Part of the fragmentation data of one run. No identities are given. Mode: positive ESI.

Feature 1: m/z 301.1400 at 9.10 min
m/z | rel_int
---: | ---:
170.9964 | 113
200.9938 | 74
245.1464 | 999
255.1343 | 167
256.1324 | 75
257.0913 | 276
265.1917 | 75
269.1857 | 71
283.1584 | 367
284.2013 | 109

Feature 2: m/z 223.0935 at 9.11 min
m/z | rel_int
---: | ---:
163.1523 | 163
165.0988 | 216
177.0648 | 214
178.1152 | 211
179.1458 | 130
190.9494 | 859
195.0915 | 121
204.0433 | 124
204.9753 | 999
209.0849 | 98

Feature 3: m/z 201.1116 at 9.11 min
m/z | rel_int
---: | ---:
111.0576 | 271
129.0748 | 937
147.1015 | 88
155.0683 | 69
169.0317 | 75
173.0484 | 43
183.1130 | 999

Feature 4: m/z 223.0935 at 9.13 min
m/z | rel_int
---: | ---:
149.0764 | 117
163.0185 | 165
165.1622 | 185
177.1863 | 171
178.1421 | 167
179.1229 | 131
191.0070 | 839
195.1071 | 149
204.0887 | 150
205.0213 | 999

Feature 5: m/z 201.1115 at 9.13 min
m/z | rel_int
---: | ---:
111.0470 | 272
129.0443 | 872
147.0168 | 66
155.0162 | 58
169.0148 | 81
173.0781 | 46
183.0356 | 999

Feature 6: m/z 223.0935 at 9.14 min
m/z | rel_int
---: | ---:
163.1835 | 108
165.2111 | 207
177.1248 | 197
178.1435 | 162
179.1466 | 119
190.9858 | 856
193.0894 | 106
195.0995 | 160
204.0731 | 125
205.0434 | 999

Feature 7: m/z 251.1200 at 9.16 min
m/z | rel_int
---: | ---:
191.0097 | 58
205.0975 | 81
218.9857 | 208
223.0722 | 999
233.1838 | 117

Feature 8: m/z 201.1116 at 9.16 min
m/z | rel_int
---: | ---:
101.1230 | 46
111.0725 | 241
129.0690 | 887
147.0958 | 57
155.0451 | 60
169.0695 | 85
170.9919 | 49
173.0199 | 44
183.0888 | 999

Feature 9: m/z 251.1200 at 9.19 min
m/z | rel_int
---: | ---:
191.0675 | 58
204.9941 | 90
207.1497 | 67
209.1162 | 43
219.0294 | 202
223.0021 | 999
233.1380 | 142

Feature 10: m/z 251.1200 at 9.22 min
m/z | rel_int
---: | ---:
191.0443 | 54
205.0727 | 91
207.0268 | 50
208.9619 | 53
218.9996 | 184
222.9907 | 999
233.0567 | 109

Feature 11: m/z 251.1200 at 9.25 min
m/z | rel_int
---: | ---:
191.1414 | 50
205.0067 | 117
206.9980 | 63
219.0205 | 222
223.0511 | 999
233.0996 | 132

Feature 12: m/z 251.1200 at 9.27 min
m/z | rel_int
---: | ---:
190.9773 | 43
204.9951 | 126
207.0211 | 75
208.9949 | 48
219.0270 | 208
223.0505 | 999
233.1001 | 139

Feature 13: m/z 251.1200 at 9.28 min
m/z | rel_int
---: | ---:
147.1467 | 45
191.0468 | 46
205.0496 | 142
206.8989 | 81
219.0271 | 194
223.0064 | 999
233.1401 | 147

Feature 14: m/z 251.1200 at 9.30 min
m/z | rel_int
---: | ---:
190.9830 | 44
204.9637 | 111
207.0101 | 51
219.0087 | 194
222.9990 | 999
233.0905 | 134

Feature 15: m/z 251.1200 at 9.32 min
m/z | rel_int
---: | ---:
191.0113 | 42
204.9934 | 108
207.0939 | 58
209.0279 | 42
219.0070 | 208
223.0059 | 999
233.1113 | 118

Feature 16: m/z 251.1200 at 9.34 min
m/z | rel_int
---: | ---:
191.0099 | 47
205.0078 | 114
207.0544 | 44
218.9967 | 168
223.0317 | 999
233.1295 | 104

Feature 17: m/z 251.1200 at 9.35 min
m/z | rel_int
---: | ---:
191.0325 | 43
205.0209 | 135
207.0518 | 66
209.0437 | 46
219.0202 | 202
223.0073 | 999
233.1523 | 115

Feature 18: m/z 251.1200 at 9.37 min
m/z | rel_int
---: | ---:
190.9724 | 57
204.9909 | 92
207.0551 | 65
219.0380 | 172
223.0047 | 999
233.1116 | 102

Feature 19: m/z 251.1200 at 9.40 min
m/z | rel_int
---: | ---:
190.9429 | 51
204.9731 | 101
207.0175 | 56
218.9879 | 177
223.0005 | 999
233.1022 | 82

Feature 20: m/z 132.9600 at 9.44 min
m/z | rel_int
---: | ---:
87.0652 | 130
88.0857 | 46
89.0216 | 999
101.0548 | 477
105.1092 | 138

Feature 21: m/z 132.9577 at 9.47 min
m/z | rel_int
---: | ---:
86.0757 | 110
87.0383 | 144
88.0500 | 60
88.9386 | 999
101.0394 | 650
105.0844 | 171

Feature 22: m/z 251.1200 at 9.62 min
m/z | rel_int
---: | ---:
190.9951 | 50
204.9679 | 60
207.0082 | 52
219.0096 | 136
222.9964 | 999
233.0913 | 124

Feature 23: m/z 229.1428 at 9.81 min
m/z | rel_int
---: | ---:
83.0921 | 45
129.1017 | 350
141.1089 | 51
147.0928 | 417
183.0605 | 40
193.1127 | 117
197.0282 | 74
211.1324 | 999

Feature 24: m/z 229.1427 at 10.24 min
m/z | rel_int
---: | ---:
111.1197 | 83
129.1010 | 372
141.1439 | 46
147.1038 | 478
187.1536 | 41
193.1496 | 133
197.0881 | 69
211.1115 | 999

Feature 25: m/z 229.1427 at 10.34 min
m/z | rel_int
---: | ---:
83.1195 | 59
111.0909 | 76
129.1003 | 416
141.1724 | 49
147.0741 | 420
187.0763 | 49
193.1112 | 128
197.1841 | 85
201.1844 | 53
211.1231 | 999

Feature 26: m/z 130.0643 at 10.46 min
m/z | rel_int
---: | ---:
70.0520 | 44
84.0626 | 999
85.0141 | 83
86.0422 | 97
87.0276 | 155
88.1219 | 115
98.0497 | 86
99.0806 | 45
102.0449 | 314
113.0802 | 118

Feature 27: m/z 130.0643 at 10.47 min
m/z | rel_int
---: | ---:
74.0702 | 114
84.0719 | 999
84.9931 | 97
86.0789 | 136
87.0571 | 220
88.1125 | 166
98.0703 | 75
99.0422 | 41
112.0925 | 143
113.1392 | 116

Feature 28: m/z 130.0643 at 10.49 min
m/z | rel_int
---: | ---:
84.0801 | 999
85.0759 | 97
86.0965 | 139
87.0696 | 205
98.0724 | 125
102.0652 | 371
112.1163 | 157
113.0840 | 112

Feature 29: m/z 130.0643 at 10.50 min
m/z | rel_int
---: | ---:
70.0891 | 55
84.0705 | 999
85.0748 | 116
86.0581 | 105
87.0701 | 220
102.1102 | 341
112.1333 | 135

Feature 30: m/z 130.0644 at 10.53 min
m/z | rel_int
---: | ---:
74.0649 | 99
84.0824 | 999
86.0801 | 137
86.9925 | 192
88.1219 | 153
102.0976 | 287
112.1128 | 126
113.0595 | 88

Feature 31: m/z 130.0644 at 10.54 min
m/z | rel_int
---: | ---:
84.0878 | 999
85.0667 | 46
86.0567 | 104
102.1336 | 253
112.1468 | 133

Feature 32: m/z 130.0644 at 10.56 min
m/z | rel_int
---: | ---:
84.0686 | 999
85.1056 | 68
87.0330 | 243
88.0773 | 187
112.0965 | 158
113.1335 | 99

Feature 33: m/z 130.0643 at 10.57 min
m/z | rel_int
---: | ---:
74.0439 | 120
84.0511 | 999
85.0355 | 96
86.0914 | 146
86.9723 | 353
88.0803 | 197
99.1050 | 62
112.0777 | 223

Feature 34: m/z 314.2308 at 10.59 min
m/z | rel_int
---: | ---:
135.1785 | 106
153.1442 | 205
255.2480 | 999

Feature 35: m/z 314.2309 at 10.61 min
m/z | rel_int
---: | ---:
135.1569 | 115
153.1488 | 213
255.2285 | 999

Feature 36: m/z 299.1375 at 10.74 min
m/z | rel_int
---: | ---:
226.1613 | 74
238.1895 | 79
239.1663 | 135
240.1858 | 164
254.2090 | 159
255.2079 | 105
257.1816 | 118
271.2197 | 999
282.1642 | 174
284.2077 | 283

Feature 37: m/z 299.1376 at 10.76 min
m/z | rel_int
---: | ---:
226.1722 | 99
238.1974 | 81
239.1851 | 161
240.2012 | 200
254.1949 | 178
255.2288 | 126
257.2289 | 143
271.2449 | 999
282.2067 | 167
284.1903 | 265

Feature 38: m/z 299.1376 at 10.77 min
m/z | rel_int
---: | ---:
226.1765 | 115
239.2079 | 161
240.1931 | 195
254.2204 | 164
255.2166 | 147
257.2105 | 150
271.2184 | 999
281.2500 | 89
282.2110 | 149
284.2080 | 269

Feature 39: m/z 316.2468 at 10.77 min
m/z | rel_int
---: | ---:
155.1782 | 229
255.2601 | 44
256.2237 | 109
257.2315 | 999
257.8404 | 46
298.2233 | 57

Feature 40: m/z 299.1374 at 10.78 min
m/z | rel_int
---: | ---:
226.1406 | 120
239.1566 | 173
240.1659 | 217
254.1831 | 170
255.2286 | 179
257.2003 | 166
271.2178 | 999
281.2567 | 104
282.2094 | 152
284.1942 | 282

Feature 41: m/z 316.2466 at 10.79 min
m/z | rel_int
---: | ---:
155.1576 | 199
255.2065 | 47
256.2507 | 101
257.2354 | 999
271.1293 | 42
298.2411 | 75

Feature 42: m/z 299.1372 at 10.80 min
m/z | rel_int
---: | ---:
226.1707 | 122
239.1700 | 181
240.1878 | 229
254.1939 | 156
255.2104 | 163
257.1737 | 170
271.2120 | 999
272.2160 | 108
282.1609 | 152
284.2104 | 289

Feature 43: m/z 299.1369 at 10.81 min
m/z | rel_int
---: | ---:
226.1421 | 123
239.1747 | 173
240.1841 | 227
254.1551 | 153
255.2137 | 176
257.2126 | 192
271.2153 | 999
272.2020 | 121
282.1872 | 159
284.1614 | 270

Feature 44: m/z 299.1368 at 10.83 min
m/z | rel_int
---: | ---:
226.1704 | 132
239.1900 | 186
240.1887 | 218
254.2052 | 173
255.2301 | 180
257.2089 | 190
271.2438 | 999
272.2363 | 131
282.2233 | 175
284.2199 | 289

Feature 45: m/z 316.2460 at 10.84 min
m/z | rel_int
---: | ---:
155.1540 | 203
256.2200 | 77
257.2514 | 999
271.1110 | 59
298.2650 | 110

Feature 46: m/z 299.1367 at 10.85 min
m/z | rel_int
---: | ---:
226.1439 | 133
239.1513 | 168
240.1743 | 234
254.1613 | 134
255.2007 | 154
257.1895 | 166
271.2304 | 999
272.1801 | 148
282.1941 | 183
284.1695 | 286

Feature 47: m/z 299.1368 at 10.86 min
m/z | rel_int
---: | ---:
226.1334 | 135
239.1464 | 200
240.1489 | 259
254.1759 | 161
255.1953 | 176
257.1791 | 198
271.1846 | 999
272.1945 | 120
282.1936 | 166
284.1531 | 288

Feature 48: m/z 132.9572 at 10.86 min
m/z | rel_int
---: | ---:
87.0916 | 85
88.9575 | 902
91.1037 | 78
101.0019 | 635
105.0772 | 999

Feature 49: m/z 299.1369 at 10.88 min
m/z | rel_int
---: | ---:
226.1399 | 108
239.1508 | 169
240.1959 | 249
254.1675 | 152
255.1935 | 178
257.1861 | 158
271.2169 | 999
272.1833 | 128
282.1922 | 169
284.1693 | 242

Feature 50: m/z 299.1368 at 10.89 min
m/z | rel_int
---: | ---:
226.1701 | 131
239.1906 | 162
240.1818 | 217
254.2054 | 157
255.2179 | 150
257.2080 | 185
271.2238 | 999
272.2294 | 120
282.1854 | 168
284.2172 | 279

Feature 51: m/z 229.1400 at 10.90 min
m/z | rel_int
---: | ---:
111.0697 | 52
129.0500 | 372
147.0704 | 359
183.1575 | 44
187.1502 | 61
193.1104 | 101
197.1444 | 91
201.1254 | 105
211.1410 | 999
212.1814 | 84

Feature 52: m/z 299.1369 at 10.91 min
m/z | rel_int
---: | ---:
226.1627 | 127
239.1917 | 180
240.1880 | 203
254.2012 | 164
255.2327 | 153
257.2157 | 160
271.2294 | 999
272.2246 | 127
282.1842 | 169
284.1967 | 270

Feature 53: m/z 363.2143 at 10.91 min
m/z | rel_int
---: | ---:
121.1070 | 131
267.2552 | 308
269.2376 | 168
281.2582 | 161
291.2597 | 186
297.2819 | 227
309.2892 | 619
315.2981 | 94
327.2980 | 999
345.2728 | 664

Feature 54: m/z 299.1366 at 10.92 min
m/z | rel_int
---: | ---:
226.1251 | 131
239.1441 | 195
240.1550 | 228
254.1508 | 163
255.1867 | 166
257.1653 | 153
271.1784 | 999
272.1601 | 144
282.1906 | 151
284.1932 | 299

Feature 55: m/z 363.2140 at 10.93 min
m/z | rel_int
---: | ---:
121.0912 | 115
249.2298 | 95
267.2486 | 328
269.2374 | 130
281.2142 | 151
291.2436 | 153
297.2564 | 205
309.2790 | 612
327.2706 | 999
345.2668 | 623

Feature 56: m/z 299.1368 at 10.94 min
m/z | rel_int
---: | ---:
239.2133 | 177
240.2046 | 193
254.2498 | 163
255.2466 | 157
257.2499 | 174
271.2404 | 999
272.2365 | 139
281.2786 | 131
282.2234 | 155
284.2187 | 246

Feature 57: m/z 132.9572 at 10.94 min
m/z | rel_int
---: | ---:
87.0255 | 72
88.9520 | 685
101.0102 | 502
105.0602 | 999

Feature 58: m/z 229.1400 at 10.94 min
m/z | rel_int
---: | ---:
129.0762 | 384
147.0283 | 468
183.1113 | 57
187.1591 | 57
193.0873 | 81
197.0672 | 61
199.0747 | 44
201.1731 | 91
211.1428 | 999
212.1332 | 107

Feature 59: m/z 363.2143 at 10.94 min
m/z | rel_int
---: | ---:
121.0955 | 110
249.1738 | 89
267.1962 | 302
269.2361 | 149
281.2218 | 166
291.2120 | 161
297.2768 | 217
309.2536 | 667
327.2673 | 999
345.2696 | 700

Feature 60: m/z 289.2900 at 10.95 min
m/z | rel_int
---: | ---:
88.1015 | 274
106.0928 | 999
107.0762 | 153
270.3141 | 139
271.3346 | 130

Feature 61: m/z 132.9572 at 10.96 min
m/z | rel_int
---: | ---:
88.9763 | 999
101.0423 | 884

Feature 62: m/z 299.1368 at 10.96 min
m/z | rel_int
---: | ---:
239.1505 | 171
240.1375 | 199
254.1691 | 174
255.2142 | 174
257.1787 | 136
271.1860 | 999
272.1965 | 155
281.2142 | 146
282.1827 | 196
284.1596 | 252

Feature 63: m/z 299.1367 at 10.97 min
m/z | rel_int
---: | ---:
226.1424 | 133
239.1606 | 192
240.1787 | 214
254.1824 | 169
255.1964 | 164
257.1787 | 176
271.2207 | 999
281.2388 | 137
282.2090 | 162
284.1680 | 310

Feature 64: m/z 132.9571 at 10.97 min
m/z | rel_int
---: | ---:
88.9477 | 650
101.0095 | 571
105.0878 | 999

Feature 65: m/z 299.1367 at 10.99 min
m/z | rel_int
---: | ---:
239.1684 | 184
240.1937 | 194
254.2194 | 172
255.2468 | 183
257.2042 | 173
271.2264 | 999
272.2284 | 140
281.2531 | 154
282.2195 | 173
284.1997 | 271

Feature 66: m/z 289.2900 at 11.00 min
m/z | rel_int
---: | ---:
88.1229 | 298
106.1318 | 887
107.1134 | 61
244.2895 | 70
270.3269 | 999
271.3255 | 180

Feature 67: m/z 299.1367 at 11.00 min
m/z | rel_int
---: | ---:
226.0974 | 137
239.1494 | 207
240.1731 | 212
254.1807 | 155
255.2073 | 192
257.1765 | 164
271.2142 | 999
281.2263 | 178
282.1934 | 168
284.1719 | 268

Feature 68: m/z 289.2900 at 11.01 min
m/z | rel_int
---: | ---:
88.1025 | 409
106.1180 | 999
107.1262 | 88
244.2965 | 124

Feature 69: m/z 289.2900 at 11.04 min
m/z | rel_int
---: | ---:
88.1241 | 459
106.1215 | 999
107.1428 | 155

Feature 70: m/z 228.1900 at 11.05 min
m/z | rel_int
---: | ---:
95.1332 | 48
175.1962 | 569
193.1505 | 999
210.2312 | 394
211.1650 | 763

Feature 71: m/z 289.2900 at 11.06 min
m/z | rel_int
---: | ---:
88.1058 | 453
102.1333 | 216
106.1236 | 999
107.0760 | 97
244.3096 | 134
271.3335 | 499

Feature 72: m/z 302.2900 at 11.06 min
m/z | rel_int
---: | ---:
104.1137 | 139
131.0961 | 86
132.1011 | 427
173.1308 | 87
183.1422 | 143
201.1440 | 659
202.1425 | 278
207.1829 | 62
246.2962 | 104
285.2148 | 999

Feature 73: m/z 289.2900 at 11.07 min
m/z | rel_int
---: | ---:
88.0937 | 397
102.1116 | 190
106.0804 | 999
107.1059 | 134
244.3052 | 126
271.3351 | 690

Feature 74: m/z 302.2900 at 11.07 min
m/z | rel_int
---: | ---:
104.0717 | 206
131.1155 | 123
132.0994 | 597
158.1633 | 76
173.2251 | 106
183.1458 | 168
201.1493 | 726
202.1533 | 289
246.2303 | 136
285.2605 | 999

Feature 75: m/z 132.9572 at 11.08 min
m/z | rel_int
---: | ---:
87.0550 | 82
88.0508 | 42
88.9795 | 791
91.0477 | 95
101.0118 | 716
105.0661 | 999

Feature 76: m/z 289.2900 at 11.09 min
m/z | rel_int
---: | ---:
88.1176 | 390
106.1337 | 999
107.1275 | 97

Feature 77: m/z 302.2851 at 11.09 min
m/z | rel_int
---: | ---:
104.0853 | 260
131.0896 | 188
132.0997 | 704
158.1470 | 112
173.1471 | 113
183.1295 | 189
201.1457 | 851
202.1421 | 351
246.2480 | 164
285.2397 | 999

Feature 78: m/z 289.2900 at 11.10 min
m/z | rel_int
---: | ---:
118.1229 | 49
189.1763 | 62
203.1897 | 48
213.2153 | 53
225.1427 | 60
226.2778 | 999
233.2944 | 76
243.2482 | 105
257.1179 | 97
259.0485 | 48

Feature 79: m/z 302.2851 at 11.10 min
m/z | rel_int
---: | ---:
104.0801 | 286
131.0943 | 222
132.0928 | 865
158.1943 | 102
173.1439 | 122
183.1680 | 209
201.1735 | 958
202.1424 | 389
246.2717 | 175
285.2859 | 999

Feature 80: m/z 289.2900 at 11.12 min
m/z | rel_int
---: | ---:
107.1430 | 999

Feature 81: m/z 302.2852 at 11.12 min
m/z | rel_int
---: | ---:
103.0930 | 111
104.0662 | 300
131.1189 | 218
132.0806 | 873
158.1116 | 120
183.1431 | 220
201.1263 | 949
202.1278 | 421
246.2826 | 170
285.2586 | 999

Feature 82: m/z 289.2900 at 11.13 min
m/z | rel_int
---: | ---:
88.1080 | 424
102.1236 | 193
106.1052 | 999
107.0915 | 115

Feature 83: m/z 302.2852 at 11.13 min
m/z | rel_int
---: | ---:
104.1144 | 282
131.1423 | 197
132.1176 | 839
173.1459 | 122
183.1267 | 226
201.1412 | 999
202.1508 | 430
246.2700 | 166
284.2907 | 162
285.2683 | 977

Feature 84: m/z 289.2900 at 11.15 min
m/z | rel_int
---: | ---:
107.1244 | 999
118.1151 | 42
201.1113 | 42
257.1143 | 92
259.2890 | 48

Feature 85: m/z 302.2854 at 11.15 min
m/z | rel_int
---: | ---:
103.0973 | 121
104.1248 | 319
131.1343 | 200
132.1125 | 870
173.1407 | 146
183.1654 | 230
201.1610 | 999
202.1704 | 437
246.2666 | 151
285.2894 | 846

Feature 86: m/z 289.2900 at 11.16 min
m/z | rel_int
---: | ---:
88.1146 | 999

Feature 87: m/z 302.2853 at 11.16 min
m/z | rel_int
---: | ---:
104.1200 | 270
131.1544 | 199
132.1360 | 867
158.1569 | 133
173.2025 | 134
183.1857 | 212
201.1767 | 999
228.2550 | 90
246.3123 | 182
285.3298 | 795

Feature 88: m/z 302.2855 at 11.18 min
m/z | rel_int
---: | ---:
104.1062 | 255
131.1546 | 205
132.1355 | 832
158.1756 | 127
173.1411 | 114
183.1659 | 204
201.1806 | 999
202.1571 | 407
246.2979 | 160
285.2602 | 736

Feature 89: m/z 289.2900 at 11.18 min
m/z | rel_int
---: | ---:
88.1165 | 221
102.1103 | 110
106.0855 | 501
107.0864 | 57
244.3041 | 76
270.3199 | 999
271.3164 | 294

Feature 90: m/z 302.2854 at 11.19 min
m/z | rel_int
---: | ---:
104.0741 | 295
131.1034 | 214
132.0994 | 827
158.1542 | 122
173.1632 | 113
183.1283 | 207
201.1432 | 999
202.1639 | 427
246.2235 | 148
285.2614 | 569

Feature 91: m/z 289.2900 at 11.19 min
m/z | rel_int
---: | ---:
89.1165 | 79
102.1232 | 628
107.0977 | 215
271.3119 | 999

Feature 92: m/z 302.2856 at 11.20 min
m/z | rel_int
---: | ---:
104.1052 | 286
131.1344 | 227
132.1007 | 843
158.1429 | 128
173.1083 | 118
183.1470 | 244
201.1397 | 999
202.1196 | 441
246.2477 | 167
285.2452 | 528

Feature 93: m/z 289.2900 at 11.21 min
m/z | rel_int
---: | ---:
106.1359 | 999

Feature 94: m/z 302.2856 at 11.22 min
m/z | rel_int
---: | ---:
104.0867 | 301
131.0979 | 206
132.0955 | 866
158.1360 | 124
173.1199 | 127
183.1204 | 202
201.1715 | 999
202.1464 | 403
246.2976 | 161
285.2706 | 449

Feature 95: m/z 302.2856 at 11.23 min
m/z | rel_int
---: | ---:
104.0922 | 289
131.1252 | 215
132.1299 | 877
158.1670 | 124
173.1581 | 116
183.1504 | 230
201.1693 | 999
202.1280 | 407
246.2578 | 170
285.2506 | 485

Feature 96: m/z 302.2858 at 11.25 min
m/z | rel_int
---: | ---:
103.1221 | 125
104.1197 | 312
131.1436 | 220
132.1338 | 913
158.1629 | 144
183.1488 | 223
201.1664 | 999
202.1812 | 426
246.3058 | 180
285.2780 | 438

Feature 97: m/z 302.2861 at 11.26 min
m/z | rel_int
---: | ---:
104.0851 | 296
131.1095 | 230
132.1131 | 899
158.1544 | 122
173.1192 | 137
183.1365 | 242
201.1739 | 999
202.1618 | 416
246.2720 | 180
285.2322 | 387

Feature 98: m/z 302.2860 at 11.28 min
m/z | rel_int
---: | ---:
103.1280 | 126
104.0973 | 326
131.1405 | 228
132.1298 | 978
158.1550 | 141
183.1327 | 220
201.1192 | 999
202.1639 | 452
246.2633 | 165
285.2554 | 359

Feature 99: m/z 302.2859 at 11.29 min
m/z | rel_int
---: | ---:
103.1124 | 132
104.1017 | 321
131.1201 | 220
132.1135 | 933
158.1312 | 128
183.1557 | 237
201.1751 | 999
202.1465 | 428
246.2953 | 179
285.2777 | 285

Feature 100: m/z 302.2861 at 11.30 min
m/z | rel_int
---: | ---:
103.1242 | 145
104.0936 | 344
131.1171 | 244
132.1104 | 998
158.1654 | 166
183.1558 | 213
201.1666 | 999
202.1495 | 404
246.2786 | 178
285.2538 | 239

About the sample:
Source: Homo sapiens
Instrument: LTQ Orbitrap Velos (Thermo Scientific)
Preparation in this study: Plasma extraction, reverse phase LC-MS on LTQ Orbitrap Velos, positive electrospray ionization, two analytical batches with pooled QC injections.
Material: maternal plasma
Title: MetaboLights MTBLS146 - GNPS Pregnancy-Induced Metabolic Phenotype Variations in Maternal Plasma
